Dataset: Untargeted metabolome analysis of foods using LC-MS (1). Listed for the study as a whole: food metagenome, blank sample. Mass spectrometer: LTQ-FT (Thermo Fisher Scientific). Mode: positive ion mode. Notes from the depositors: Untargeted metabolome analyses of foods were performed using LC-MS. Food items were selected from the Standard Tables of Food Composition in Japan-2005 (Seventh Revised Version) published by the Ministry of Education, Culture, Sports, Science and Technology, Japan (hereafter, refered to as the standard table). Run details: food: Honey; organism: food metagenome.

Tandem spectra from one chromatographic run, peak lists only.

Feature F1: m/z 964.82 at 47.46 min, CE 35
strong (>30%): 903.6215 922.1412 946.2485 947.5941
medium (5-30%): 562.4042 627.9644 790.0739 798.0120 812.4977 877.1757 920.4423
weak (<5%): 586.5563 660.2856 785.3653

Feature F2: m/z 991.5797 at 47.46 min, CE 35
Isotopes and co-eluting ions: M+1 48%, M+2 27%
strong (>30%): 591.4308 609.4272 858.5498 876.5569
medium (5-30%): 460.4607 478.4216 563.2732 565.5199 573.5226 579.5499 596.9250 680.5770 814.2933 840.4639

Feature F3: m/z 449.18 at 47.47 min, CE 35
strong (>30%): 287.1129 303.2178 389.2712 431.2077
medium (5-30%): 329.2134 359.0667 390.3444 429.9688 440.2679
weak (<5%): 285.1597 350.4289 367.8142 413.1637 432.2714

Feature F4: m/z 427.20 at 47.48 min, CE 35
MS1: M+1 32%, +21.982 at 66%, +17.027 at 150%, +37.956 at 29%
strong (>30%): 409.2516
medium (5-30%): 311.8157 323.2202 336.8104 346.2106 367.1692 381.2098 383.4525 391.2964 397.2184 408.1566 410.3488 417.8449
weak (<5%): 240.8079

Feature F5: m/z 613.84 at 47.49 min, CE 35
strong (>30%): 411.2408 450.7996 468.6634 496.0374 593.3786 595.3870 596.4360
medium (5-30%): 408.6689 437.1245 448.1323 553.1883 554.3172 565.1753 578.0882

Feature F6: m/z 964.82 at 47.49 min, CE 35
strong (>30%): 946.7302
medium (5-30%): 283.9676

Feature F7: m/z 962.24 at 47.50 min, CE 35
strong (>30%): 824.7387 925.4564 949.4614
medium (5-30%): 764.3223 786.0344 800.2031 816.3745 943.5980

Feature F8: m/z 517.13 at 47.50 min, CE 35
strong (>30%): 283.1209 337.3768 353.3826 355.2413 421.0586 473.1268 481.1696 498.4283 499.2233
medium (5-30%): 309.2158 321.0745 379.2703 423.1080 487.5457

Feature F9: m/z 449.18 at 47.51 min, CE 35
strong (>30%): 287.0991 303.2164 389.2339 431.2395
medium (5-30%): 288.1424 329.2977 348.8403 359.1241 367.2169 419.4688 432.2854
weak (<5%): 301.3069 339.2558 374.3316

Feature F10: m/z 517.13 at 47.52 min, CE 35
strong (>30%): 499.3727
medium (5-30%): 303.1763 339.3845 381.3356 391.2779 408.7592 421.1249 424.4285 441.3759 462.6559 472.4947 495.5244 498.2230 507.8421

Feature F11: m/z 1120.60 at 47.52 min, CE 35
strong (>30%): 496.2226 1017.5333
medium (5-30%): 870.4824 1029.7075

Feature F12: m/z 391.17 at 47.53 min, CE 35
strong (>30%): 148.9995 166.9196 278.9529 301.0891 355.1728 373.2103
medium (5-30%): 229.0012 242.2047 247.0091 283.0928 329.0057 330.8978 335.1359 343.3268

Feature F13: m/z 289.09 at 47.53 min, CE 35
strong (>30%): 271.1045
medium (5-30%): 127.0374 164.8876 184.9674 199.0115 211.1396 217.0187 229.1494 242.8720 247.2681 253.0444 261.0720 280.2271
weak (<5%): 193.1735

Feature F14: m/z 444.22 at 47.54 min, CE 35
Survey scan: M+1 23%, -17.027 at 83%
strong (>30%): 390.7767 409.1541 426.2884 426.9492
medium (5-30%): 163.8409 198.9310 230.2129 300.1395 308.0717 321.0628 339.3308 377.8871 408.1211 424.8936

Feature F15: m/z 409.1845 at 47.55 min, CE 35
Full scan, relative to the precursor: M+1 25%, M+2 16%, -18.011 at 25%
strong (>30%): 247.1531 265.0518 391.2529
medium (5-30%): 187.1745 201.0301 203.1052 205.1854 319.1255 348.1906 361.4196 363.1894 373.2570 392.2803
weak (<5%): 399.8557

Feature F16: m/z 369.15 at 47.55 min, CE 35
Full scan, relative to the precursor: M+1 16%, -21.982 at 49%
strong (>30%): 207.0925 309.1754 351.3217
medium (5-30%): 279.1971 315.2285 327.1308 333.1313 350.7150
weak (<5%): 239.0971 273.2787 275.2946 295.3123 328.3473 336.8837

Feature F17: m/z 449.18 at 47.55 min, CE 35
strong (>30%): 287.1708 303.1709 389.3071 431.2817
medium (5-30%): 288.0963 329.1179 346.2000 365.9448 405.3163 412.3935 414.3706 428.2910 430.5077 432.3458

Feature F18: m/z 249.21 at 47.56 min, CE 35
strong (>30%): 172.9380 231.0887
medium (5-30%): 117.0183 174.9374 193.1108
weak (<5%): 100.8551 152.1400 153.0432 187.0607 189.0098 191.0463 201.2287 227.1791 231.9467

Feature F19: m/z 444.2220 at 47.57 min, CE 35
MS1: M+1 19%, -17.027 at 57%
strong (>30%): 409.0837 426.3164 427.0825
medium (5-30%): 329.2234 370.3763 391.1726 400.3570 408.2519 425.1871
weak (<5%): 260.3232 282.0276 299.2615 354.0827 407.2538

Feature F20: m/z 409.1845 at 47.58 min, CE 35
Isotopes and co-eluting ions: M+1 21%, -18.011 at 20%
strong (>30%): 247.0346 391.2900
medium (5-30%): 203.2248 205.0773 229.1872 265.1195 313.3847 347.2790 363.2321 373.2090 392.2859
weak (<5%): 219.2146 361.1809 389.2394

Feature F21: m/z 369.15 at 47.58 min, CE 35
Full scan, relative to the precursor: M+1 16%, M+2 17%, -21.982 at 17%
strong (>30%): 207.1236 351.1478
medium (5-30%): 279.2281 309.2382 333.0280 360.3580
weak (<5%): 205.0535 249.0064 295.1790 315.3243 323.1481 325.1580 327.2834 333.9231

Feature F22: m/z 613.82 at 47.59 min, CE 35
strong (>30%): 433.0760 467.3837 476.9361 487.0333 569.4991 577.3174 585.2643 595.2492 596.3527
medium (5-30%): 402.2307 441.2281 541.9797 568.7357 580.5598

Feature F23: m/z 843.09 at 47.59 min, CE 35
strong (>30%): 327.2692 394.0493 432.9401 500.2167 546.9265 663.6832 669.2729 675.7385 678.2957 691.4853 787.8506 807.7365 814.9221 825.4120

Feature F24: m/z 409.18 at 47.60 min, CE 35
strong (>30%): 247.1301 391.0195
medium (5-30%): 201.0657 203.1583 205.1513 219.2071 265.0153 318.9907 355.2723 373.2386 392.3083
weak (<5%): 280.2690 332.3327 381.2917

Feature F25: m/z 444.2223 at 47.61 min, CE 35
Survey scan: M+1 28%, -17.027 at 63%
strong (>30%): 329.1686 408.9682 426.2949 427.1354
medium (5-30%): 281.2049 353.2627 384.3280 391.4361 407.9445 425.3518
weak (<5%): 385.1220 390.8317 397.8159 398.4282

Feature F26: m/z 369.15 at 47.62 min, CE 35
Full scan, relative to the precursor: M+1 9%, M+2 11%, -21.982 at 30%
strong (>30%): 207.1403 309.2863 351.1201
medium (5-30%): 278.2293 327.2404 360.1593
weak (<5%): 150.1749 160.8272 189.2103 200.8981 249.2832 257.7783 340.9268 349.2370

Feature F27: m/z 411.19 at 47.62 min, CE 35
strong (>30%): 393.2887
medium (5-30%): 295.2627 313.1475 321.0610 323.2744 375.2415 391.1212
weak (<5%): 284.3058 305.2344 346.2003 351.2315 365.2548 367.3683 394.3280

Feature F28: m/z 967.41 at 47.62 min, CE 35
strong (>30%): 364.7579 399.4113 529.0997 738.6671 762.4206 787.0088 807.5450 952.0530

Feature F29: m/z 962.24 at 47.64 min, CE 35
strong (>30%): 626.1614 659.9443 726.3848 755.8733 840.2969 904.7576 906.4145 943.7275 944.6307 950.9235
medium (5-30%): 698.2673 788.8370 844.3738 917.5927

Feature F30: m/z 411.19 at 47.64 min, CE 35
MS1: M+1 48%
strong (>30%): 393.2839
medium (5-30%): 295.2004 313.2260 375.3920 381.3377 402.4453
weak (<5%): 220.9521 249.2196 285.2012 309.0904 321.1855 332.2106 346.2065 394.0135

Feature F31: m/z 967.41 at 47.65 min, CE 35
strong (>30%): 779.2746 787.3425 854.2650 923.3201 948.8275 949.5585
medium (5-30%): 501.0523 573.4384 661.5734 773.4866 907.6038 911.9280 919.4340 936.7991

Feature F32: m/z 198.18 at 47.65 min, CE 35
strong (>30%): 82.9678 97.0072 106.9946 121.0206 180.0185
medium (5-30%): 66.9237 68.9042 80.8940 92.9623 113.8907 128.0599 156.1834 163.0285 170.1234

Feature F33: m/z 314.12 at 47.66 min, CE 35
strong (>30%): 296.0194
medium (5-30%): 278.1461
weak (<5%): 176.1167 224.2704 241.9107 268.1729 270.3207 279.0605 286.2643

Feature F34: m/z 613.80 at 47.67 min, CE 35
strong (>30%): 437.1854 488.2957 595.1829 596.5897
medium (5-30%): 318.2451 411.7565 433.4891 434.4344 482.3525 487.1385 559.3730 566.3786 585.6235 595.9178

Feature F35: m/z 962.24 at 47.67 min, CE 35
strong (>30%): 696.3282 782.0674 798.9427 831.7139 837.8099 849.3303 943.3574 944.3033 945.2239
medium (5-30%): 642.2676 809.6373 857.8032 925.2495 926.7440

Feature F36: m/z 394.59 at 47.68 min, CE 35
strong (>30%): 376.1614 377.1841
medium (5-30%): 182.1809 195.0321 201.0826 278.9275 281.2208 307.1298 313.2772 321.2048 334.7098 340.9431 349.3719 359.1680

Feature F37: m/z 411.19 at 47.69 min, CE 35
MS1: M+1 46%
strong (>30%): 393.2726
medium (5-30%): 199.1491 248.9503 295.2843 313.2045 321.1190 364.3440 367.4131 375.4001 392.3858
weak (<5%): 238.1519 358.1911 370.2410 389.0580

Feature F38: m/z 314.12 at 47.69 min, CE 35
strong (>30%): 278.0906 296.2123
weak (<5%): 171.2104 215.1367 224.0981 236.2924 277.0423 279.1771 283.3209 284.2612 297.3059

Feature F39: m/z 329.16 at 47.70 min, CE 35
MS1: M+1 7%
strong (>30%): 166.9976 184.9436 311.0791
medium (5-30%): 107.0279 109.0290 149.0898 183.0830 205.1598 252.8550 257.1674 293.2216
weak (<5%): 119.0313 285.0362 314.0697

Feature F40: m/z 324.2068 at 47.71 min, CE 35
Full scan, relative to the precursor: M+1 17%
strong (>30%): 268.1626
weak (<5%): 212.1600 305.8578

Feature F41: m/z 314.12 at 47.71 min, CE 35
strong (>30%): 296.0468
medium (5-30%): 278.1220
weak (<5%): 176.0720 188.0322 260.2679 268.0954 283.2444 290.7097 296.9027

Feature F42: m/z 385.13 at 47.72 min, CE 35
strong (>30%): 277.0294 295.1018 325.1394 349.1472 367.1262
medium (5-30%): 259.0140 307.0685
weak (<5%): 236.2427 265.0204 311.1970 336.9321 341.3181 368.2528 376.3374

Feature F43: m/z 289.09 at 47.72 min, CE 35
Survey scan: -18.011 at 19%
strong (>30%): 271.1143 279.9780
medium (5-30%): 126.9761 205.2117 216.9236 222.9980 227.0041 241.2295 243.2247 252.9853
weak (<5%): 125.8991 184.9347 235.0943 259.2394

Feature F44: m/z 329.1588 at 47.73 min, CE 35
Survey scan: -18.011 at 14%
strong (>30%): 166.9554 311.1235
medium (5-30%): 107.0642 108.9564 126.8498 144.9145 184.8642 229.2111 250.8969 252.8022 262.8520 283.1081 293.1456 311.9650

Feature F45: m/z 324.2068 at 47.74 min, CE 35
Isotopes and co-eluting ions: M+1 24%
strong (>30%): 268.1691
weak (<5%): 212.0356 288.8656 306.0617 307.1779

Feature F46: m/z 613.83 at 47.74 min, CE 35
strong (>30%): 403.2175 433.2640 452.4531 555.5433 569.2586 595.2004 596.4942
medium (5-30%): 232.0106 380.9870 541.8132 553.3304 577.3154 578.4217 594.1740

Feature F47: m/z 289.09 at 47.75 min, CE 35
strong (>30%): 126.9884 271.0906
medium (5-30%): 108.8703 139.1261 151.1788 154.1756 165.1974 168.9738 199.1042 253.0211 254.2815 259.1579 279.9043
weak (<5%): 207.9571

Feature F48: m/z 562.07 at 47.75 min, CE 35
strong (>30%): 463.3897 471.7003 507.2897 516.2457 544.2708
medium (5-30%): 217.2337 398.3317 399.4467 457.1614 500.3784 505.3306 525.4209 533.7534 543.3629

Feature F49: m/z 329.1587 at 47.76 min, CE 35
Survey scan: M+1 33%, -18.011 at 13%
strong (>30%): 166.9917 184.8138 292.9736 311.2799
medium (5-30%): 96.9889 108.9961 127.0125 130.8454 148.8391 183.0744 197.1923 221.1227 235.2965
weak (<5%): 217.1211

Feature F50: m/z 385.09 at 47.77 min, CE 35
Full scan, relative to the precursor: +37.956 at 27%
strong (>30%): 277.0271 295.0948 324.9901 349.1308 367.0939
medium (5-30%): 264.9647 307.0041 336.9119 339.6810 368.1781
weak (<5%): 223.1307 259.1516 283.1373 375.7178

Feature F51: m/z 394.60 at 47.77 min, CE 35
strong (>30%): 376.2791 377.3142
medium (5-30%): 232.2417 271.3058 275.1793 313.0524 341.3881 349.1765 351.1070 358.7805 362.9754 365.9390 384.9762 387.3655

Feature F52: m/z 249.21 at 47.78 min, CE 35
strong (>30%): 172.9858 230.9675
medium (5-30%): 116.8732 120.9674 123.0212 174.9558 182.9906 200.9502 205.1624 206.9096 218.9922 228.1675
weak (<5%): 194.9190 203.0866

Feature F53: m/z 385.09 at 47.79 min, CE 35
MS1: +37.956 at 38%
strong (>30%): 276.9302 294.9678 324.9361 348.9435 367.0923
medium (5-30%): 259.1266 265.0078 294.2276 307.0436 366.3169
weak (<5%): 289.2628 339.1563 340.0848 368.2945

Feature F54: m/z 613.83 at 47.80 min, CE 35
strong (>30%): 346.8672 450.2521 452.3090 468.3948 469.0953 480.3588 551.2891 568.1747 578.1082 590.3010 595.4493 596.4406
medium (5-30%): 553.6273 597.6396

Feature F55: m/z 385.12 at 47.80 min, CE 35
strong (>30%): 277.0000 294.9922 325.0941 349.1061 367.1564
medium (5-30%): 229.1595 258.9449 264.8753 306.8866 340.2713 366.4390 368.3977
weak (<5%): 311.2523 337.0000

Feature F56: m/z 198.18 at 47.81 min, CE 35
strong (>30%): 82.8782 93.0077 94.9078 97.0028 107.0036 121.0504 156.9867 179.9574
medium (5-30%): 80.9830 100.0796 125.0436 128.0630 142.0412 163.0047

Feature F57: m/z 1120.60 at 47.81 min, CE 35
strong (>30%): 405.8635 496.1344 713.3773 732.2361 939.2102 958.7245 984.4757 990.0370 1056.4224 1078.0822 1084.4755 1099.3988 1102.4498
medium (5-30%): 987.6429

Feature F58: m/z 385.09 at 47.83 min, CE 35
strong (>30%): 294.9427 325.0865 367.1433
medium (5-30%): 258.8165 276.9959 349.1833 366.3474 368.2326
weak (<5%): 223.1277 235.0296 264.9431 307.0678 330.9785 375.7446

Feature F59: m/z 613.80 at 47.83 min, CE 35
strong (>30%): 452.3257 595.4050 596.3999
medium (5-30%): 395.3755 431.0601 432.9533 453.2178 468.3683 494.5469 525.2440 557.3778 569.0541 578.5200 591.1318

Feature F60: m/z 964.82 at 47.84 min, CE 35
strong (>30%): 608.2082 618.2949 660.2166 730.7599 780.4325 801.9238 811.3835 838.3102 946.5700 947.7125 956.3306
medium (5-30%): 651.3071 785.3660 875.3421

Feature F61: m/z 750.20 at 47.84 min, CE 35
strong (>30%): 343.3792 542.2556 567.6111 587.6374 660.1712 684.9579 690.4731 705.5063 713.9886
medium (5-30%): 588.2770 589.4966 623.7734 695.9413 740.7568

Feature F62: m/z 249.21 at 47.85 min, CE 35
strong (>30%): 172.9352 231.1343
medium (5-30%): 193.0715 203.0755
weak (<5%): 134.9296 161.0173 175.9984 204.0231 207.2616 213.1623 214.0159 219.1162 222.2691

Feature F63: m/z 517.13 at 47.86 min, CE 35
strong (>30%): 342.1382 355.0109 473.7629 498.5580 499.3454
medium (5-30%): 168.0750 374.3068 427.8142 438.6722 476.0649 481.1318

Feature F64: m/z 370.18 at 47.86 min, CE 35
strong (>30%): 269.0967 352.1944
medium (5-30%): 186.1434 310.2926 334.2629 353.3206
weak (<5%): 126.1369 167.0479 208.1624 215.0067 233.2074 279.7479 292.2654 312.1152

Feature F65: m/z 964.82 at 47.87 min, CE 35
strong (>30%): 597.4739 728.2028 773.9492 803.4659 816.6461 819.1523 846.0133 898.4645 932.3857 946.4753 947.5504 953.2036
medium (5-30%): 568.3786 755.6027

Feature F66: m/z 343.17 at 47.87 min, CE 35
strong (>30%): 325.2356
medium (5-30%): 199.1305 219.1725 237.2633 252.9700 257.1704 259.3148 283.0408 299.2641 307.2565 313.2242 319.9311 320.6613 326.1716

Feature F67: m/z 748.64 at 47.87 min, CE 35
strong (>30%): 512.6641 587.5070 658.4696 702.7807 712.2690 730.2996
medium (5-30%): 359.2560 424.1368 533.0808 549.0485 567.6156 585.5108 628.0690 676.4790

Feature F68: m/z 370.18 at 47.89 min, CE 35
strong (>30%): 269.1681 334.2340 352.1867
medium (5-30%): 125.9678 166.9438 186.0731 292.1218 310.2434 353.2308
weak (<5%): 206.9942 266.1171 306.9798 311.1484 326.3448

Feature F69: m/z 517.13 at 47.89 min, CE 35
strong (>30%): 499.3729
medium (5-30%): 308.0815 346.3749 355.0012 388.8461 390.7217 396.2645 408.4971 409.4887 457.4885 481.2007 498.2884 507.8154 508.5858

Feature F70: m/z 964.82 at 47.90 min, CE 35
strong (>30%): 381.3314 600.7936 720.5199 802.0867 813.4522 834.6451 874.9266 884.8124 906.0154 920.0406 928.7950 945.9706 949.5400
medium (5-30%): 838.4681

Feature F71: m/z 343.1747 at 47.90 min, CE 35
strong (>30%): 325.1947
medium (5-30%): 181.2109 199.1779 258.7979 271.0205 283.2264 289.1931 307.0787
weak (<5%): 137.0496 138.8782 241.1458 296.9954 298.2335 315.2523

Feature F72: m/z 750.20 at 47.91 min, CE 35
strong (>30%): 536.2582 570.2974 632.1528
medium (5-30%): 377.0129 435.0461 629.8865 696.0096 700.3239 702.0078 703.4456 705.2669 715.3943 731.3013 732.4684

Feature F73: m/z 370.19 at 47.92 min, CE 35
strong (>30%): 269.1177 334.2889 352.3016
medium (5-30%): 186.0569 316.2104 353.2434
weak (<5%): 126.0063 149.9843 166.9617 207.2356 280.1921 292.2434 310.2370 324.1796

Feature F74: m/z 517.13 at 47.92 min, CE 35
strong (>30%): 408.3347 427.0820 498.3074 499.2619
medium (5-30%): 292.3405 319.2706 355.2568 359.7338 367.2479 409.4777 456.3519 471.4031 480.9041 500.1624

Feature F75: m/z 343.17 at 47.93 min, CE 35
strong (>30%): 325.2341
medium (5-30%): 180.9189 199.2177 207.1846 255.0411 270.9732 289.1212 307.0136 326.2172
weak (<5%): 136.8401 200.9082 218.9922 298.9647 334.2214

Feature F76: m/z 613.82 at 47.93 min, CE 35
strong (>30%): 442.7643 452.3058 532.1747 595.1546 596.2481
medium (5-30%): 411.3542 451.3938 503.3878 533.1627 552.1268 553.2697 560.3807 561.8768 583.2460

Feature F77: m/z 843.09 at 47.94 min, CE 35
strong (>30%): 509.4214 610.4955 784.2674 812.5566 825.4750 829.1021 832.9648
medium (5-30%): 428.6895 631.6387 663.4623 712.5035 783.2928 793.2167 806.5075

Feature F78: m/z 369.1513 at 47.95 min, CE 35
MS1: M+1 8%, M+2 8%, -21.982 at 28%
strong (>30%): 207.0774 315.1581 333.1137 351.2348
medium (5-30%): 167.1190 205.1221 265.0460 279.1061 285.3322 309.1722 360.2385
weak (<5%): 273.2495 295.2607 296.8824

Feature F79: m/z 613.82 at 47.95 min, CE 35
strong (>30%): 450.4494 578.1137 594.2161 595.3732 596.3503
medium (5-30%): 326.3829 397.4313 398.3240 451.3815 468.5146 486.7681 541.4901 553.3417 575.3371

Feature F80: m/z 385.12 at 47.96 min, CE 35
strong (>30%): 276.9840 295.0500 325.0538 349.1501 367.0626
medium (5-30%): 121.1488 223.0386 268.9560 326.3665 336.7885
weak (<5%): 243.1296 265.0570 306.7781 375.9597

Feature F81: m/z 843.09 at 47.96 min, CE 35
strong (>30%): 681.1754 716.7292 752.6904 824.1489 825.2514
medium (5-30%): 429.2521 491.2882 529.9933 668.9410 718.3577 743.4811 762.4628 791.5822 798.4957

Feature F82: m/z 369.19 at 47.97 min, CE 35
strong (>30%): 333.1774 351.1473
medium (5-30%): 125.0625 207.1722 249.0130 265.0168 279.1251 291.2414 309.3024 315.1454
weak (<5%): 205.1549 208.9487 273.1418 352.2530

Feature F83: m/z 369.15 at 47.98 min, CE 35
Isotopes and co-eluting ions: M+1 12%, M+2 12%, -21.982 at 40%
strong (>30%): 207.0815 315.1748 333.0936 351.1705
medium (5-30%): 124.9267 205.0273 246.9220 249.2476 265.1357 279.1419 291.1863 297.1978 309.1578 327.1217

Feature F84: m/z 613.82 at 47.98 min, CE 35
strong (>30%): 595.2835 596.3650 599.6284
medium (5-30%): 327.9299 395.2936 437.4628 450.3950 452.3584 460.2395 531.3614 549.4024 553.4395 555.1470 586.5045

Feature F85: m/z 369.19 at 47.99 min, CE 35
strong (>30%): 315.2155 333.0833 351.1935
medium (5-30%): 207.1145 249.0643 265.1679 273.1857 279.1234 309.2899
weak (<5%): 205.1391 277.1289 291.0864 303.1204 327.0369

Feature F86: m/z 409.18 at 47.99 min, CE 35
strong (>30%): 391.2194
medium (5-30%): 247.1704 250.2510 254.9229 261.9532 265.1935 277.3084 307.1519 351.2259 353.3391 361.4055 364.2532 365.3178 373.2704

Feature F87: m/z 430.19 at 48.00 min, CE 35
strong (>30%): 326.1755
medium (5-30%): 412.2885
weak (<5%): 190.0768 204.1961 267.9351 286.0563 298.2027 366.2230 368.1286 384.3773 386.0762 394.3403 413.2621

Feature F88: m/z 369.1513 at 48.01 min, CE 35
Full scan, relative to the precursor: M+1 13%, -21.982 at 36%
strong (>30%): 315.1764 333.0919 351.2146
medium (5-30%): 207.0748 265.1971 273.1543 309.1617
weak (<5%): 125.0767 205.0963 246.9752 249.2065 279.0555 291.0249 294.9755

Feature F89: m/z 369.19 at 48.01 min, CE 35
strong (>30%): 207.0450 309.2234 315.1540 333.0882 351.1591
medium (5-30%): 125.0866 205.1127 265.0071 273.1392 291.2172 352.2680
weak (<5%): 247.1971 249.0564 279.0928

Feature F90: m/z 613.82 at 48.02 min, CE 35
strong (>30%): 433.3361 443.2833 552.5634 569.4094 585.3725 591.9882 595.4833 596.2864
medium (5-30%): 345.1639 397.3690 416.1082 437.4197 451.2273 604.3954

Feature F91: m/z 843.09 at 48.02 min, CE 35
strong (>30%): 367.3282 432.3061 526.5570 566.0195 662.5545 663.4427 735.5079 746.0090 792.3425 795.6747 806.0314 806.6426 824.3094 833.0355
